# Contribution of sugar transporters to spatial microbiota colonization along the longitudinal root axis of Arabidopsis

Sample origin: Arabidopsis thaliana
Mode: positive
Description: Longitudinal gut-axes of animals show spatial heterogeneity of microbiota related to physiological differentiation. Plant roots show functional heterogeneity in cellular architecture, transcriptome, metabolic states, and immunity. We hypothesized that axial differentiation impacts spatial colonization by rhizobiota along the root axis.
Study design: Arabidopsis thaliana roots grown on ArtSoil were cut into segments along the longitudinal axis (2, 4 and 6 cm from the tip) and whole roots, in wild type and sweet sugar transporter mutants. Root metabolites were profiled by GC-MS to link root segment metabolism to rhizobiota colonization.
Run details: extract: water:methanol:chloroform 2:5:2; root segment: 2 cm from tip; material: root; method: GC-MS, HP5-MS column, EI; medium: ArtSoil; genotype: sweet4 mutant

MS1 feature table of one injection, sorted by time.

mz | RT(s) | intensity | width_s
150.0 | 351 | 5.2e3 | 2
151.0 | 351 | 2.8e3 | 1
175.1 | 351 | 4.2e3 | 2
160.0 | 351 | 1.3e3 | 1
129.0 | 352 | 2.1e3 | 2
219.1 | 352 | 2.9e3 | 1
179.0 | 353 | 1.4e3 | 2
197.0 | 355 | 3.6e3 | 1
120.0 | 355 | 3.0e3 | 2
241.0 | 355 | 3.5e3 | 1
66.9 | 356 | 3.3e3 | 16
65.0 | 356 | 1.9e3 | 2
138.9 | 356 | 1.2e3 | 2
136.0 | 356 | 8.4e3 | 2
97.0 | 356 | 5.1e3 | 2
83.0 | 356 | 3.0e3 | 2
92.0 | 356 | 2.6e3 | 2
99.0 | 356 | 2.0e3 | 2
137.9 | 356 | 1.8e3 | 2
181.0 | 356 | 4.7e3 | 1
137.0 | 356 | 3.1e3 | 2
112.0 | 356 | 2.4e3 | 2
95.0 | 356 | 2.0e3 | 2
139.9 | 356 | 1.4e3 | 2
279.1 | 358 | 8.0e3 | 1
193.0 | 358 | 5.1e3 | 1
189.0 | 358 | 4.0e3 | 1
176.9 | 358 | 2.7e3 | 1
265.0 | 358 | 2.6e3 | 1
210.9 | 358 | 1.5e3 | 1
247.9 | 358 | 1.5e3 | 1
202.9 | 358 | 1.3e3 | 1
248.9 | 358 | 1.3e3 | 2
247.0 | 358 | 4.4e3 | 1
263.0 | 358 | 2.5e3 | 1
205.0 | 358 | 1.5e3 | 1
154.0 | 358 | 2.6e3 | 1
155.0 | 359 | 1.2e3 | 2
115.0 | 359 | 4.6e3 | 2
171.1 | 359 | 4.6e3 | 1
113.1 | 359 | 5.3e3 | 2
217.0 | 360 | 1.2e3 | 1
146.1 | 362 | 5.8e3 | 4
174.0 | 364 | 6.9e3 | 1
228.0 | 365 | 5.2e3 | 1
95.0 | 366 | 1.9e3 | 3
97.0 | 366 | 5.9e3 | 2
128.1 | 366 | 5.7e3 | 2
129.0 | 366 | 1.2e3 | 6
98.1 | 367 | 3.8e3 | 2
166.0 | 367 | 3.1e3 | 2
151.0 | 368 | 1.0e4 | 1
68.0 | 368 | 1.2e3 | 4
84.1 | 368 | 8.9e3 | 2
113.1 | 368 | 8.1e3 | 2
99.1 | 368 | 4.1e3 | 2
83.1 | 368 | 2.3e3 | 3
170.1 | 368 | 1.6e3 | 1
174.1 | 369 | 8.7e3 | 1
112.1 | 369 | 3.8e3 | 3
66.9 | 369 | 2.6e3 | 3
175.0 | 369 | 1.6e3 | 2
140.9 | 369 | 1.4e3 | 2
175.9 | 369 | 1.2e3 | 2
193.0 | 370 | 7.3e3 | 1
247.0 | 370 | 6.4e3 | 1
189.0 | 370 | 6.4e3 | 2
177.0 | 370 | 4.8e3 | 1
263.0 | 370 | 4.5e3 | 1
280.0 | 370 | 4.1e3 | 1
140.1 | 370 | 3.8e3 | 1
265.0 | 370 | 3.6e3 | 1
281.0 | 370 | 3.0e3 | 2
211.0 | 370 | 2.6e3 | 1
205.0 | 370 | 2.5e3 | 1
248.0 | 370 | 2.4e3 | 1
299.0 | 370 | 1.4e3 | 1
114.0 | 370 | 1.4e3 | 4
164.9 | 370 | 1.4e3 | 1
266.0 | 370 | 1.3e3 | 1
124.0 | 370 | 1.3e3 | 2
203.0 | 370 | 1.9e3 | 1
249.0 | 370 | 1.7e3 | 1
162.9 | 370 | 1.7e3 | 1
190.0 | 370 | 1.5e3 | 2
187.0 | 370 | 4.3e3 | 2
104.0 | 370 | 3.4e3 | 2
145.0 | 370 | 2.9e3 | 1
186.0 | 370 | 2.9e3 | 2
256.0 | 370 | 1.8e3 | 1
146.1 | 371 | 5.5e3 | 2
84.1 | 372 | 4.0e3 | 2
99.0 | 372 | 2.3e3 | 2
88.0 | 372 | 9.9e3 | 2
101.0 | 372 | 4.4e3 | 2
129.0 | 372 | 3.4e3 | 2
102.0 | 372 | 3.4e3 | 2
203.0 | 372 | 2.1e3 | 1
175.0 | 372 | 1.5e3 | 2
116.0 | 373 | 2.8e3 | 2
174.1 | 376 | 7.4e3 | 1
175.0 | 376 | 1.9e3 | 1
221.0 | 377 | 3.6e3 | 1
251.0 | 377 | 2.8e3 | 1
197.0 | 377 | 2.2e3 | 1
83.0 | 378 | 1.8e3 | 2
117.0 | 378 | 1.1e4 | 2
129.0 | 378 | 3.3e3 | 2
145.0 | 378 | 2.1e3 | 2
146.0 | 380 | 4.4e3 | 1
120.0 | 380 | 1.7e3 | 2
105.0 | 380 | 5.6e3 | 2
95.0 | 381 | 1.6e3 | 2
133.0 | 381 | 1.0e4 | 2
161.0 | 381 | 6.2e3 | 1
162.0 | 381 | 1.4e3 | 1
66.9 | 382 | 2.9e3 | 12
281.0 | 383 | 1.6e3 | 2
124.0 | 384 | 1.7e3 | 2
122.9 | 384 | 1.2e3 | 2
173.1 | 386 | 3.6e3 | 2
83.1 | 387 | 4.7e3 | 2
129.0 | 387 | 3.8e3 | 2
99.0 | 387 | 1.8e3 | 2
159.0 | 387 | 1.2e3 | 2
117.0 | 387 | 7.3e3 | 2
160.0 | 387 | 7.0e3 | 1
145.0 | 387 | 5.9e3 | 2
146.1 | 387 | 4.7e3 | 3
98.0 | 387 | 4.5e3 | 2
144.0 | 387 | 3.9e3 | 2
154.0 | 390 | 2.9e3 | 2
170.0 | 391 | 8.2e3 | 1
120.0 | 391 | 2.7e3 | 1
143.9 | 391 | 1.2e3 | 2
217.0 | 391 | 3.3e3 | 2
102.0 | 391 | 2.4e3 | 2
66.9 | 392 | 2.5e3 | 7
173.0 | 393 | 1.2e3 | 1
198.0 | 396 | 1.6e3 | 1
115.0 | 397 | 7.8e3 | 2
187.1 | 397 | 2.3e3 | 3
157.0 | 397 | 1.2e3 | 1
129.0 | 397 | 8.2e3 | 1
143.0 | 397 | 7.0e3 | 2
160.1 | 397 | 4.9e3 | 1
111.1 | 397 | 4.8e3 | 1
109.0 | 397 | 4.8e3 | 2
173.1 | 397 | 3.7e3 | 1
67.0 | 397 | 3.5e3 | 4
144.0 | 397 | 2.0e3 | 2
161.0 | 397 | 1.2e3 | 2
113.1 | 397 | 1.0e4 | 2
146.1 | 397 | 4.8e3 | 1
95.0 | 397 | 2.2e3 | 2
70.1 | 398 | 7.5e3 | 3
84.1 | 398 | 6.2e3 | 2
99.0 | 398 | 2.4e3 | 2
98.0 | 398 | 2.0e3 | 3
112.0 | 398 | 1.7e3 | 2
68.0 | 398 | 1.1e3 | 2
244.0 | 400 | 9.3e3 | 1
151.0 | 400 | 5.6e3 | 1
152.0 | 400 | 2.4e3 | 1
274.0 | 400 | 1.5e3 | 1
89.0 | 400 | 2.7e3 | 2
112.1 | 400 | 2.2e3 | 2
100.0 | 401 | 5.2e3 | 2
98.0 | 401 | 1.9e3 | 2
190.1 | 401 | 7.6e3 | 1
218.0 | 401 | 3.7e3 | 2
191.1 | 401 | 3.1e3 | 2
128.0 | 401 | 2.9e3 | 3
66.9 | 401 | 2.4e3 | 3
114.0 | 401 | 1.7e3 | 2
94.0 | 401 | 2.3e3 | 2
71.1 | 401 | 8.2e3 | 2
84.0 | 401 | 2.5e3 | 2
99.0 | 401 | 1.2e3 | 2
85.1 | 402 | 4.9e3 | 2
204.0 | 402 | 3.6e3 | 1
155.0 | 407 | 1.9e3 | 1
183.0 | 409 | 1.2e3 | 1
170.0 | 410 | 5.4e3 | 1
120.0 | 410 | 4.3e3 | 2
198.0 | 410 | 3.7e3 | 1
143.9 | 410 | 1.6e3 | 2
228.0 | 410 | 1.2e3 | 1
225.0 | 411 | 7.2e3 | 1
240.0 | 411 | 7.0e3 | 1
221.0 | 411 | 3.6e3 | 2
151.0 | 411 | 1.8e3 | 2
206.0 | 411 | 1.2e3 | 2
155.0 | 411 | 7.4e3 | 2
105.0 | 411 | 5.9e3 | 3
332.0 | 411 | 4.4e3 | 1
278.1 | 411 | 3.4e3 | 1
205.0 | 411 | 3.0e3 | 1
204.0 | 411 | 2.9e3 | 2
176.1 | 411 | 2.1e3 | 1
208.9 | 411 | 1.3e3 | 2
279.1 | 411 | 1.2e3 | 1
71.1 | 412 | 5.0e3 | 2
113.0 | 412 | 3.0e3 | 2
65.0 | 412 | 2.5e3 | 2
122.1 | 412 | 1.1e4 | 2
67.0 | 412 | 1.1e4 | 2
95.1 | 412 | 1.0e4 | 2
81.1 | 412 | 9.9e3 | 2
138.1 | 412 | 8.0e3 | 2
141.1 | 412 | 7.7e3 | 2
123.1 | 412 | 7.7e3 | 2
80.1 | 412 | 7.1e3 | 2
94.1 | 412 | 6.8e3 | 2
68.0 | 412 | 5.9e3 | 1
112.0 | 412 | 4.9e3 | 2
108.0 | 412 | 4.8e3 | 2
111.1 | 412 | 4.7e3 | 2
93.0 | 412 | 4.3e3 | 2
101.0 | 412 | 3.5e3 | 2
140.1 | 412 | 3.3e3 | 2
121.0 | 412 | 3.3e3 | 2
114.1 | 412 | 3.0e3 | 2
109.0 | 412 | 2.6e3 | 2
168.1 | 412 | 1.4e3 | 2
265.0 | 415 | 2.5e3 | 1
325.1 | 415 | 4.8e3 | 1
326.0 | 415 | 1.9e3 | 2
266.9 | 415 | 1.6e3 | 2
192.9 | 415 | 1.4e3 | 2
248.9 | 415 | 1.4e3 | 1
129.0 | 415 | 3.0e3 | 2
228.0 | 415 | 7.9e3 | 2
65.0 | 416 | 2.4e3 | 2
81.0 | 416 | 1.0e4 | 2
124.1 | 416 | 9.9e3 | 2
67.0 | 416 | 9.9e3 | 2
141.1 | 416 | 8.7e3 | 1
138.1 | 416 | 8.0e3 | 1
95.0 | 416 | 7.9e3 | 2
123.1 | 416 | 7.1e3 | 2
80.0 | 416 | 7.1e3 | 2
94.0 | 416 | 6.4e3 | 2
112.1 | 416 | 4.9e3 | 2
108.0 | 416 | 4.7e3 | 2
93.0 | 416 | 4.7e3 | 2
111.1 | 416 | 4.4e3 | 2
101.0 | 416 | 3.7e3 | 2
168.1 | 416 | 1.4e3 | 2
122.1 | 416 | 7.6e3 | 2
121.0 | 416 | 3.2e3 | 2
182.0 | 418 | 2.1e3 | 2
251.1 | 418 | 1.0e4 | 2
113.0 | 418 | 7.8e3 | 2
143.0 | 419 | 5.0e3 | 3
102.0 | 419 | 2.7e3 | 3
120.0 | 419 | 2.5e3 | 2
112.0 | 419 | 2.5e3 | 2
161.0 | 419 | 2.1e3 | 2
144.0 | 419 | 1.6e3 | 2
68.1 | 419 | 8.0e3 | 2
171.0 | 419 | 7.6e3 | 2
212.1 | 419 | 5.9e3 | 2
109.0 | 419 | 4.5e3 | 2
114.0 | 419 | 3.7e3 | 2
210.0 | 419 | 7.9e3 | 2
156.0 | 419 | 3.6e3 | 2
99.0 | 419 | 3.6e3 | 2
220.1 | 419 | 3.6e3 | 2
195.1 | 419 | 3.1e3 | 2
196.0 | 419 | 2.0e3 | 1
158.0 | 419 | 1.4e3 | 1
167.0 | 419 | 1.4e3 | 2
206.0 | 419 | 1.5e3 | 2
219.0 | 420 | 1.7e3 | 1
190.0 | 420 | 2.5e3 | 2
175.0 | 420 | 1.4e3 | 2
173.0 | 420 | 3.6e3 | 1
145.0 | 420 | 3.1e3 | 1
204.0 | 420 | 1.2e3 | 1
125.0 | 422 | 5.6e3 | 1
169.0 | 422 | 4.0e3 | 1
95.0 | 422 | 2.4e3 | 2
221.0 | 422 | 2.4e3 | 2
225.0 | 422 | 3.7e3 | 2
205.0 | 422 | 2.3e3 | 1
162.0 | 422 | 1.7e3 | 1
340.9 | 423 | 1.2e3 | 1
150.0 | 424 | 7.5e3 | 2
121.9 | 424 | 2.5e3 | 1
92.0 | 424 | 2.1e3 | 2
151.0 | 424 | 2.4e3 | 2
198.0 | 427 | 1.6e3 | 1
176.0 | 427 | 1.1e4 | 2
114.0 | 427 | 7.4e3 | 1
113.0 | 427 | 7.3e3 | 2
151.0 | 427 | 6.4e3 | 2
137.0 | 427 | 2.2e3 | 2
85.1 | 427 | 9.5e3 | 2
189.1 | 427 | 6.6e3 | 1
129.0 | 427 | 5.2e3 | 1
143.0 | 427 | 5.1e3 | 3
128.0 | 427 | 2.2e3 | 4
173.0 | 427 | 1.8e3 | 1
68.0 | 427 | 1.2e3 | 5
178.0 | 427 | 1.2e3 | 2
233.1 | 427 | 1.2e3 | 2
177.0 | 428 | 4.0e3 | 2
281.0 | 429 | 3.6e3 | 2
251.0 | 429 | 2.3e3 | 1
65.0 | 429 | 1.2e3 | 6
252.9 | 429 | 1.2e3 | 2
81.0 | 429 | 1.1e4 | 1
111.0 | 429 | 8.6e3 | 1
154.0 | 429 | 2.6e3 | 1
322.9 | 429 | 2.3e3 | 2
109.0 | 429 | 2.2e3 | 2
170.0 | 429 | 1.9e3 | 2
83.0 | 429 | 1.7e3 | 4
124.9 | 429 | 1.6e3 | 1
265.0 | 429 | 1.2e3 | 2
339.0 | 429 | 2.4e3 | 1
248.9 | 429 | 1.9e3 | 2
340.0 | 429 | 1.3e3 | 1
325.0 | 429 | 1.2e3 | 2
112.0 | 430 | 3.2e3 | 2
113.1 | 430 | 8.2e3 | 2
98.0 | 430 | 3.8e3 | 2
142.0 | 430 | 8.5e3 | 2
84.0 | 430 | 3.7e3 | 2
101.0 | 432 | 8.9e3 | 2
129.0 | 432 | 5.9e3 | 2
116.1 | 432 | 5.2e3 | 2
173.0 | 432 | 4.6e3 | 1
99.0 | 432 | 2.8e3 | 2
160.0 | 432 | 2.7e3 | 2
145.0 | 432 | 1.8e3 | 2
111.0 | 433 | 3.4e3 | 2
82.0 | 433 | 1.5e3 | 2
165.0 | 434 | 1.3e3 | 2
146.1 | 436 | 3.8e3 | 1
165.0 | 436 | 2.0e3 | 2
268.9 | 437 | 1.4e3 | 2
355.0 | 437 | 7.8e3 | 1
267.0 | 437 | 5.8e3 | 2
268.0 | 437 | 1.9e3 | 1
152.0 | 437 | 4.8e3 | 2
167.0 | 437 | 1.7e3 | 2
221.0 | 437 | 1.2e3 | 2
71.1 | 439 | 6.0e3 | 2
85.1 | 439 | 4.9e3 | 2
191.0 | 440 | 2.7e3 | 2
116.0 | 441 | 2.0e3 | 4
114.0 | 442 | 1.2e3 | 2
115.0 | 442 | 5.6e3 | 2
201.0 | 442 | 2.2e3 | 1
248.9 | 442 | 1.6e3 | 1
117.0 | 443 | 9.9e3 | 2
129.0 | 443 | 2.8e3 | 2
95.0 | 443 | 1.7e3 | 2
145.0 | 443 | 1.4e3 | 2
128.0 | 444 | 3.0e3 | 2
355.0 | 445 | 4.0e3 | 2
266.9 | 445 | 4.3e3 | 2
179.0 | 446 | 2.6e3 | 3
159.0 | 446 | 2.3e3 | 2
217.0 | 446 | 1.3e3 | 2
68.0 | 446 | 1.1e3 | 4
188.0 | 446 | 4.9e3 | 1
216.1 | 446 | 4.7e3 | 2
114.1 | 446 | 2.5e3 | 2
189.0 | 446 | 1.4e3 | 1
146.1 | 447 | 4.5e3 | 2
102.0 | 447 | 1.9e3 | 3
195.0 | 447 | 4.3e3 | 1
129.0 | 447 | 2.2e3 | 2
165.0 | 448 | 1.1e4 | 1
106.0 | 448 | 6.6e3 | 2
82.7 | 448 | 2.8e3 | 1
178.0 | 448 | 2.6e3 | 2
89.0 | 450 | 3.6e3 | 2
189.0 | 450 | 2.7e3 | 2
279.0 | 451 | 1.5e3 | 1
249.0 | 451 | 8.8e3 | 1
86.1 | 451 | 8.8e3 | 2
250.9 | 451 | 4.0e3 | 2
192.9 | 451 | 2.4e3 | 2
204.9 | 451 | 2.1e3 | 1
284.9 | 451 | 1.9e3 | 1
191.0 | 451 | 4.6e3 | 2
267.0 | 451 | 4.2e3 | 3
353.1 | 451 | 1.6e3 | 1
176.9 | 451 | 1.2e3 | 1
247.0 | 451 | 1.1e3 | 2
187.1 | 451 | 4.4e3 | 1
188.0 | 451 | 1.4e3 | 2
356.0 | 452 | 1.3e3 | 1
355.1 | 452 | 2.7e3 | 1
99.0 | 453 | 2.0e3 | 2
97.0 | 453 | 4.5e3 | 2
